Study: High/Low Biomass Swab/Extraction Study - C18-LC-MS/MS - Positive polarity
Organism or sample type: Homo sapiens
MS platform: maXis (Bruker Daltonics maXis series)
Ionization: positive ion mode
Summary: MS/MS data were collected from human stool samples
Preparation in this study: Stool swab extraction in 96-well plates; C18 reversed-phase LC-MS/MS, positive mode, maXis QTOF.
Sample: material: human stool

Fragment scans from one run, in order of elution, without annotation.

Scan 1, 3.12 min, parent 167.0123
big peaks: 84.959,125.988,143.993 | mid-size peaks: 98.975,105.032,111.041,113.941,121.977,124.083,125.959,136.038,139.982,140.947,145.012,145.076,149.968,162.007,164.987,165.117,165.173 | small peaks: 126.013,127.897,140.035

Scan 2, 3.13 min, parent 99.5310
big peaks: 97.026 | mid-size peaks: 87.002,88.022,90.006,91.022

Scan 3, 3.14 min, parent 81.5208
big peaks: 79.016 | mid-size peaks: 78.321

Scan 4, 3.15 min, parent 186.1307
big peaks: 97.967,101.062,127.092,143.998,162.005,163.115 | mid-size peaks: 75.033,84.956,99.066,126.956,134.007,140.002,145.099,145.949,146.113,149.930,158.011,161.974,162.821,163.001,163.029,164.117,168.107,175.871,180.016,181.144,181.953,186.128

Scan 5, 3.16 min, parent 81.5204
big peaks: 79.017,81.519

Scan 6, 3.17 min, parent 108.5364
big peaks: 87.004 | mid-size peaks: 97.028,98.012,101.019 | small peaks: 92.906

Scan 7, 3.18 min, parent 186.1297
big peaks: 98.993,100.929,125.982,127.093,128.097,143.998,145.103,146.036,162.004,163.112,164.117,166.074,176.008,186.131 | mid-size peaks: 87.039,115.998,116.987,123.077,130.008,141.959,142.967,142.989,145.925,146.154,159.994,160.986,161.979,163.021,169.098,174.117,179.958,181.037

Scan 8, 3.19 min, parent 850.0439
big peaks: 807.999 | mid-size peaks: 172.092,210.953,228.912,237.976,294.065,342.062,349.987,389.817,409.949,415.077,421.906,425.007,434.980,472.948,477.138,488.927,521.964,552.000,563.953,571.289,583.980,609.099,636.907,662.948,675.997,677.628,687.122,726.459,734.148,747.976,758.578,796.502,807.893,808.097,808.181

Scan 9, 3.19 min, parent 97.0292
big peaks: 87.002,97.032

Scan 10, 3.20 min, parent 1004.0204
big peaks: 107.966,239.093,367.653,557.145,618.571,897.448,943.996,945.001,949.959 | mid-size peaks: 167.044,185.120,347.088,419.467,504.984,545.949,559.758,582.722,607.990,638.488,655.969,656.967,701.755,707.063,712.477,731.984,733.157,743.090,743.453,751.062,854.031,881.675,889.408,911.902,924.947,944.122,989.801

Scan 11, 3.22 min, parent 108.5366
big peaks: 84.013,87.005,95.031,97.030 | mid-size peaks: 97.077 | small peaks: 90.019

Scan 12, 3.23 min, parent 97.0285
big peaks: 86.026,87.002,88.023,88.507 | small peaks: 90.355
